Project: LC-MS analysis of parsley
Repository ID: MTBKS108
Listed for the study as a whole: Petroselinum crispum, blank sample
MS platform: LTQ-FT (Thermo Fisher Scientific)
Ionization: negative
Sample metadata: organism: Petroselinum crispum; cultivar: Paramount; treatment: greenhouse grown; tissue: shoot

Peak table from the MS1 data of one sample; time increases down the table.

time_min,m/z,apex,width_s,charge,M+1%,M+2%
35.64,715.2452,1.9e4,17,1,37,-
35.64,677.2303,1.8e4,17,-,-,-
35.64,733.2558,1.8e4,19,1,34,-
35.67,909.2307,4.2e4,22,1,41,-
35.67,341.0882,2.4e4,15,-,-,-
35.67,324.1384,2.3e4,8,-,-,-
35.71,519.2120,7.8e4,13,1,13,-
35.71,473.2065,6.9e4,15,1,17,-
35.71,455.1958,2.9e4,17,-,-,-
35.71,881.3288,2.4e4,13,-,-,-
35.71,965.3147,2.1e4,15,1,45,-
35.75,891.3164,9.4e4,11,1,37,-
35.75,797.3483,3.1e4,13,1,35,-
35.75,711.3451,3.0e4,15,1,37,-
35.75,585.1831,2.1e4,19,1,33,-
35.75,863.2463,1.9e4,24,-,-,-
35.75,795.2567,1.7e4,19,-,-,-
35.79,805.3137,5.1e4,11,1,34,10
35.79,649.9927,3.2e4,13,-,-,-
35.79,526.1969,3.1e4,26,-,-,-
35.79,759.1994,3.1e4,24,-,-,-
35.79,480.4331,2.3e4,15,-,-,-
35.79,873.1706,2.2e4,26,1,26,-
35.79,851.2831,2.0e4,30,1,42,-
35.79,690.6222,2.0e4,19,-,-,-
35.79,552.4971,1.7e4,17,-,-,-
35.82,1253.3287,7.1e4,11,1,56,24
35.82,417.1117,3.7e4,28,-,-,-
35.82,581.5928,2.6e4,23,-,-,-
35.82,650.0144,2.5e4,15,-,-,-
35.82,526.2056,2.2e4,11,-,-,-
35.82,417.0931,2.0e4,30,1,26,-
35.82,736.6751,1.9e4,21,-,-,-
35.82,480.4456,1.8e4,32,-,-,-
35.82,690.6329,1.8e4,28,-,-,-
35.82,933.2886,1.8e4,17,1,41,-
35.82,613.9031,1.8e4,32,-,-,-
35.86,647.2772,7.2e4,15,1,26,-
35.86,613.8900,2.3e4,19,-,-,-
35.86,841.2984,2.1e4,15,-,-,-
35.86,981.3096,2.0e4,18,1,59,-
35.86,526.1862,1.9e4,41,-,-,-
35.86,736.6626,1.9e4,28,-,-,-
35.86,581.5727,1.8e4,28,-,-,-
35.89,650.0036,2.2e4,30,-,-,-
35.89,913.3200,2.2e4,17,1,41,-
35.93,665.2304,4.5e4,17,1,21,-
35.93,817.2410,3.1e4,19,1,36,-
35.93,735.2718,2.8e4,15,1,35,-
35.93,805.2785,2.0e4,11,1,27,-
35.93,541.2142,1.8e4,17,-,-,-
35.96,725.2514,2.7e4,14,1,30,-
35.96,941.3143,2.4e4,26,1,46,-
35.96,417.0952,2.1e4,21,-,-,-
35.96,883.2147,1.8e4,26,-,-,-
36.00,935.2303,8.3e4,17,1,49,13
36.00,853.2983,5.7e4,17,1,38,-
36.00,481.1932,3.3e4,19,1,28,-
36.00,435.1877,2.2e4,17,-,-,-
36.00,581.6029,2.2e4,8,-,-,-
36.00,719.2408,2.1e4,23,1,38,-
36.00,650.0254,1.8e4,12,-,-,-
36.00,526.2124,1.8e4,10,-,-,-
36.03,517.1566,7.2e4,25,1,24,-
36.03,923.3036,6.1e4,21,1,40,19
36.07,1013.2772,7.0e4,15,1,48,14
36.07,979.2571,7.0e4,12,1,41,12
36.07,761.2151,2.5e4,19,-,-,-
36.10,957.3080,4.4e4,17,1,44,-
36.10,655.1515,3.6e4,17,1,32,-
36.10,883.2506,3.2e4,30,1,44,-
36.10,581.6127,2.1e4,14,-,-,-
36.10,897.3243,2.0e4,19,1,35,-
36.10,526.2222,1.8e4,14,-,-,-
36.10,650.0364,1.8e4,14,-,-,-
36.10,563.1622,1.8e4,42,-,-,-
36.10,849.2671,1.8e4,19,1,34,-
36.13,539.1985,9.0e4,17,1,23,-
36.13,875.2458,3.6e4,13,1,46,-
36.17,517.1202,5.3e4,23,1,21,-
36.17,473.1304,2.5e4,23,1,28,-
36.17,579.1936,2.5e4,23,1,27,-
36.21,511.1462,3.9e4,15,1,26,-
36.21,465.1406,2.8e4,13,1,19,-
36.21,477.1617,2.0e4,15,-,-,-
36.24,661.1983,2.9e4,17,1,31,-
36.28,438.1344,1.8e4,18,-,-,-
36.28,509.1880,1.8e4,34,-,-,-
36.31,657.2973,2.8e4,16,1,27,-
36.31,409.1719,2.2e4,17,-,-,-
36.34,461.1667,6.5e4,16,1,16,-
36.34,437.2032,2.8e4,14,1,15,-
36.34,527.2352,2.0e4,32,-,-,-
36.34,711.1413,1.8e4,30,1,44,-
36.38,285.0619,8.4e4,29,1,10,-
36.41,837.3028,5.8e4,12,1,34,-
36.41,377.1456,2.1e4,26,-,-,-
36.41,497.1880,2.0e4,21,1,21,-
36.41,709.2926,1.9e4,31,1,42,-
36.41,797.2722,1.9e4,23,1,39,-
36.45,665.2302,1.9e4,21,1,29,-
36.45,425.1605,1.8e4,38,1,33,-
36.48,885.3599,5.4e4,17,1,37,-
36.48,751.3603,3.7e4,15,1,39,-
36.48,671.2769,2.8e4,19,1,28,-
36.48,811.3239,2.8e4,15,1,35,-
36.48,799.3244,2.3e4,21,1,48,-
36.52,587.2561,7.5e4,15,1,24,-
36.52,621.2977,3.5e4,15,1,29,-
36.56,777.3392,4.1e4,18,1,32,-
36.56,771.3288,3.9e4,15,1,35,-
36.56,525.2194,3.7e4,21,-,-,-
36.56,461.1092,3.7e4,15,1,29,-
36.56,477.1981,3.3e4,21,1,21,-
36.60,479.1198,2.6e4,17,1,23,-
36.60,393.1769,2.4e4,17,-,-,-
36.63,529.2507,3.3e4,15,1,23,-
36.63,901.3557,2.3e4,15,1,49,-
36.67,487.1461,4.4e4,45,1,24,-
36.67,903.2785,1.7e4,10,-,-,-
36.70,619.2246,4.8e4,14,1,30,-
36.70,561.2192,2.7e4,21,1,33,-
36.70,341.0881,2.1e4,19,-,-,-
36.70,515.2349,1.8e4,31,-,-,-
36.73,509.2245,5.9e4,17,1,19,-
36.73,803.2981,2.9e4,19,1,49,-
36.73,163.0397,1.9e4,8,-,-,-
36.76,655.1516,4.1e4,17,1,26,-
36.76,809.3455,2.0e4,17,1,39,-
36.76,609.1315,1.8e4,17,-,-,-
36.80,459.1875,9.2e4,17,1,28,-
36.80,847.2881,7.7e4,15,1,43,22
36.80,685.1623,6.0e4,17,-,-,-
36.80,813.2463,4.0e4,17,-,-,-
36.80,835.3260,3.3e4,11,1,39,-
36.80,795.3298,2.6e4,13,1,57,-
36.80,691.2822,2.0e4,13,-,-,-
36.83,581.6082,3.7e4,13,-,-,-
36.83,967.4039,2.3e4,13,1,44,-
36.83,552.5220,1.9e4,28,-,-,-
36.87,793.2199,6.7e4,13,2,62,-
36.87,630.1701,6.0e4,13,2,52,-
36.87,1111.3886,4.9e4,13,1,58,-
36.87,673.2721,3.6e4,19,-,-,-
36.87,956.2699,3.2e4,13,2,141,-
36.87,935.7484,2.9e4,9,-,-,-
36.87,1109.3368,2.5e4,18,1,58,-
36.87,1119.3200,2.0e4,11,2,141,-
36.87,950.2515,1.8e4,9,2,62,-
36.87,789.2866,1.7e4,36,-,-,-
36.91,759.2728,4.4e4,26,-,-,-
36.91,458.1390,3.9e4,23,-,-,-
36.91,581.5832,3.4e4,36,-,-,-
36.91,943.4042,2.6e4,18,1,59,-
36.91,651.2178,2.5e4,20,-,-,-
36.91,480.4393,2.4e4,49,-,-,-
36.95,517.2329,4.0e4,14,-,-,-
36.95,581.5735,3.9e4,20,-,-,-
36.95,689.1489,3.2e4,30,-,-,-
36.95,761.2885,3.2e4,28,-,-,-
36.95,703.2458,3.1e4,22,-,-,-
36.95,603.2239,3.0e4,16,-,-,-
36.95,377.1456,2.2e4,22,-,-,-
36.95,563.8394,2.1e4,65,-,-,-
36.95,1031.3607,2.0e4,24,1,55,-
36.95,941.3517,1.8e4,11,-,-,-
36.99,815.2048,6.1e4,14,1,42,-
36.99,831.2930,6.0e4,22,-,-,-
36.99,1141.3065,5.0e4,14,1,42,-
36.99,526.1848,4.0e4,13,-,-,-
36.99,791.2989,3.6e4,24,1,38,-
36.99,651.1608,3.4e4,20,-,-,-
36.99,805.3150,2.7e4,16,1,41,-
36.99,967.4309,2.7e4,88,-,-,-
36.99,480.4317,2.4e4,16,-,-,-
36.99,1169.4356,2.2e4,11,1,51,-
36.99,1015.2485,2.1e4,26,1,74,-
36.99,442.0008,1.9e4,16,-,-,-
37.02,889.3358,8.8e4,18,1,37,-
37.02,563.2351,6.4e4,20,1,28,-
37.02,163.0399,6.1e4,20,1,14,-
37.02,757.2567,6.0e4,24,1,36,-
37.02,1303.8982,4.9e4,13,2,198,-
37.02,533.1155,3.9e4,21,-,-,-
37.02,650.0022,3.1e4,32,-,-,-
37.02,763.3039,3.0e4,28,1,38,-
37.02,1135.4109,2.8e4,13,1,39,-
37.02,613.8892,2.6e4,28,-,-,-
37.02,1095.3573,2.6e4,16,1,50,-
37.02,736.6701,2.6e4,35,-,-,-
37.02,1381.2193,2.4e4,59,-,-,-
37.02,505.1571,2.4e4,36,-,-,-
37.02,130.2414,2.2e4,18,-,-,-
37.02,311.0988,2.1e4,16,-,-,-
37.02,690.6260,2.0e4,32,-,-,-
37.02,552.5051,1.9e4,49,-,-,-
37.02,857.3678,1.9e4,13,1,57,-
37.06,163.0404,5.4e4,28,1,16,-
37.06,1140.3456,3.9e4,11,2,120,-
37.06,581.5931,3.9e4,17,-,-,-
